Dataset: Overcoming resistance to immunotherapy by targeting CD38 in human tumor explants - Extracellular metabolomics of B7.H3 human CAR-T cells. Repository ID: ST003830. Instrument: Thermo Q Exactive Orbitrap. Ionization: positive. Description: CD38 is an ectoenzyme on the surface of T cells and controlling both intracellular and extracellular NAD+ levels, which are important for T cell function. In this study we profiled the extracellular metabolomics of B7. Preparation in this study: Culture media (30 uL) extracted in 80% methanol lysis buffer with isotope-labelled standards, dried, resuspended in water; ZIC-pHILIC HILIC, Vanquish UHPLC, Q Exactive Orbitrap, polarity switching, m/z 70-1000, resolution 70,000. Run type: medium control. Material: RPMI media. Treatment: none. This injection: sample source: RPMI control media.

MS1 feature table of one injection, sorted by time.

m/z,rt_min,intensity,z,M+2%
729.210,4.79,5.2e5,-,-
120.076,4.81,2.4e6,-,-
174.058,4.81,1.9e6,-,-
455.138,4.81,1.7e6,-,-
411.124,4.81,8.6e5,-,-
217.064,4.81,8.0e5,-,-
174.113,4.81,6.9e5,-,-
420.202,4.81,5.8e5,-,-
88.076,4.83,9.9e5,-,-
161.046,4.83,9.3e5,-,-
247.092,4.83,8.5e5,-,-
91.053,4.83,4.8e5,-,-
464.161,4.83,4.7e5,-,-
169.094,4.83,4.6e5,-,-
91.736,4.83,3.3e5,-,-
121.078,4.85,3.0e6,-,-
166.077,4.85,2.7e6,-,-
128.053,4.85,1.6e6,-,-
597.205,4.85,1.5e6,-,-
393.069,4.85,7.8e5,-,-
166.111,4.85,7.8e5,-,-
347.083,4.85,7.5e5,-,-
212.103,4.85,7.0e5,-,-
181.080,4.85,5.8e5,-,-
74.097,4.85,4.8e5,-,-
166.065,4.85,4.6e5,-,-
233.096,4.85,3.9e5,-,-
331.109,4.87,2.9e6,-,-
325.155,4.87,2.9e6,-,-
114.037,4.87,2.7e6,-,-
210.050,4.87,1.6e6,-,-
353.146,4.87,1.1e6,-,-
120.089,4.87,1.0e6,-,-
162.039,4.87,6.3e5,-,-
189.070,4.87,5.5e5,-,-
220.124,4.87,5.2e5,-,-
353.291,4.87,4.8e5,-,-
311.122,4.89,2.2e6,-,-
91.054,4.89,2.1e6,-,-
119.073,4.89,1.3e6,-,-
411.178,4.89,1.2e6,-,-
93.070,4.89,6.5e5,-,-
192.102,4.89,5.6e5,-,-
199.116,4.89,5.3e5,-,-
139.070,4.89,3.9e5,-,-
705.226,4.91,2.9e6,-,-
207.113,4.91,2.7e6,-,-
727.209,4.91,2.6e6,1,-
250.092,4.91,2.5e6,-,-
560.206,4.91,2.0e6,1,-
148.076,4.91,1.6e6,-,-
77.039,4.91,1.6e6,-,-
124.085,4.91,1.3e6,-,-
121.065,4.91,1.2e6,-,-
404.218,4.91,1.1e6,-,-
200.092,4.91,1.1e6,-,-
377.094,4.91,1.1e6,-,-
105.070,4.91,1.0e6,-,-
152.108,4.91,1.0e6,-,-
79.054,4.91,8.1e5,-,-
158.090,4.91,6.8e5,-,-
298.114,4.91,6.3e5,-,-
687.214,4.91,6.1e5,-,-
340.114,4.91,5.9e5,-,-
377.105,4.91,4.5e5,-,-
87.063,4.91,4.3e5,-,-
395.127,4.93,2.8e6,-,-
550.198,4.93,2.2e6,1,-
246.099,4.93,1.9e6,-,-
230.114,4.93,1.9e6,-,-
347.137,4.93,1.5e6,-,-
326.158,4.93,8.2e5,-,-
169.084,4.93,5.9e5,-,-
598.208,4.93,5.3e5,-,-
88.278,4.93,4.9e5,-,-
162.092,4.93,4.6e5,-,-
548.297,4.93,3.5e5,-,-
518.196,4.94,1.2e6,-,-
312.125,4.94,4.3e5,-,-
140.082,4.96,2.1e6,-,-
73.076,4.96,1.7e6,-,-
154.098,4.96,1.5e6,-,-
156.077,4.96,1.5e6,-,-
182.081,4.96,1.5e6,-,-
113.071,4.96,1.3e6,-,-
166.145,4.96,1.2e6,-,-
152.082,4.96,1.1e6,-,-
120.117,4.96,9.8e5,-,-
158.093,4.96,7.1e5,-,-
198.078,4.96,6.1e5,-,-
127.087,4.96,6.1e5,-,-
177.103,4.96,5.8e5,-,-
253.131,4.96,5.2e5,-,-
353.298,4.96,4.3e5,-,-
353.135,4.98,2.2e6,-,-
325.122,4.98,1.6e6,-,-
268.134,4.98,1.4e6,-,-
102.047,4.98,8.5e5,-,-
396.131,4.98,8.1e5,-,-
481.175,4.98,8.0e5,-,-
332.112,4.98,7.1e5,-,-
352.939,4.98,6.6e5,-,-
178.118,4.98,6.4e5,-,-
128.107,4.98,6.0e5,-,-
120.091,4.98,5.6e5,-,-
143.118,4.98,4.3e5,-,-
104.107,5.00,7.3e5,-,-
114.073,5.00,6.9e5,-,-
357.118,5.00,4.3e5,-,-
104.071,5.02,2.1e6,-,-
415.098,5.02,8.9e5,-,-
417.109,5.02,5.5e5,-,-
220.069,5.02,5.0e5,-,-
292.140,5.02,4.4e5,-,-
220.043,5.02,3.2e5,-,-
112.051,5.04,2.1e6,-,-
140.107,5.04,1.7e6,-,-
290.087,5.04,8.7e5,-,-
393.069,5.04,5.2e5,-,-
109.101,5.04,5.0e5,-,-
398.128,5.06,7.6e5,-,-
320.151,5.06,4.6e5,-,-
199.072,5.06,4.5e5,-,-
275.139,5.06,3.6e5,-,-
100.076,5.06,3.4e5,-,-
114.091,5.08,1.1e6,-,-
189.124,5.08,7.0e5,-,-
198.098,5.08,5.1e5,-,-
172.080,5.10,5.8e5,-,-
207.124,5.10,4.4e5,-,-
73.076,5.12,2.8e6,-,-
98.071,5.12,2.7e6,-,-
101.071,5.12,2.1e6,-,-
126.066,5.12,1.5e6,-,-
140.082,5.12,1.4e6,-,-
129.066,5.12,1.4e6,-,-
97.076,5.12,1.3e6,-,-
102.066,5.12,1.3e6,-,-
182.081,5.12,1.0e6,-,-
113.071,5.12,8.6e5,-,-
115.087,5.12,6.3e5,-,-
125.082,5.12,6.3e5,-,-
294.137,5.12,6.3e5,-,-
170.093,5.12,6.1e5,-,-
142.061,5.12,5.6e5,-,-
89.071,5.12,5.5e5,-,-
184.108,5.12,4.3e5,-,-
153.066,5.12,4.1e5,-,-
169.097,5.12,4.0e5,-,-
87.055,5.12,4.0e5,-,-
141.077,5.12,4.0e5,-,-
182.093,5.12,3.8e5,-,-
200.103,5.12,3.4e5,-,-
273.119,5.12,3.4e5,-,-
193.109,5.12,3.3e5,-,-
230.139,5.14,2.3e6,-,-
213.099,5.14,1.5e6,-,-
128.071,5.14,1.3e6,-,-
127.050,5.14,7.2e5,-,-
168.077,5.14,4.0e5,-,-
258.134,5.15,2.6e6,1,-
157.061,5.15,2.1e6,-,-
139.098,5.15,1.5e6,-,-
189.073,5.15,1.0e6,-,-
114.055,5.15,9.9e5,-,-
242.114,5.15,9.8e5,-,-
240.098,5.15,4.7e5,-,-
130.050,5.15,4.6e5,-,-
168.066,5.15,4.1e5,-,-
186.076,5.17,2.7e6,-,-
102.055,5.17,1.3e6,-,-
248.149,5.17,1.1e6,-,-
240.109,5.17,1.0e6,-,-
176.092,5.17,7.0e5,-,-
510.226,5.17,6.6e5,-,-
183.077,5.17,5.6e5,-,-
222.080,5.17,5.3e5,-,-
126.055,5.17,4.9e5,-,-
186.113,5.17,4.1e5,-,-
120.102,5.17,3.3e5,-,-
204.087,5.19,2.9e6,1,-
137.050,5.19,1.8e6,-,-
173.045,5.19,1.5e6,-,-
144.066,5.19,1.3e6,-,-
201.124,5.19,1.3e6,-,-
394.188,5.19,1.2e6,1,-
155.034,5.19,1.1e6,-,-
137.038,5.19,7.2e5,-,-
312.152,5.19,7.0e5,-,-
141.110,5.19,6.2e5,-,-
95.060,5.19,6.1e5,-,-
168.138,5.19,5.2e5,-,-
220.082,5.19,4.7e5,-,-
282.118,5.19,4.6e5,-,-
184.061,5.19,3.9e5,-,-
178.123,5.19,3.9e5,-,-
210.113,5.19,3.8e5,-,-
155.107,5.19,3.5e5,-,-
237.196,5.19,3.5e5,-,-
174.076,5.19,3.5e5,-,-
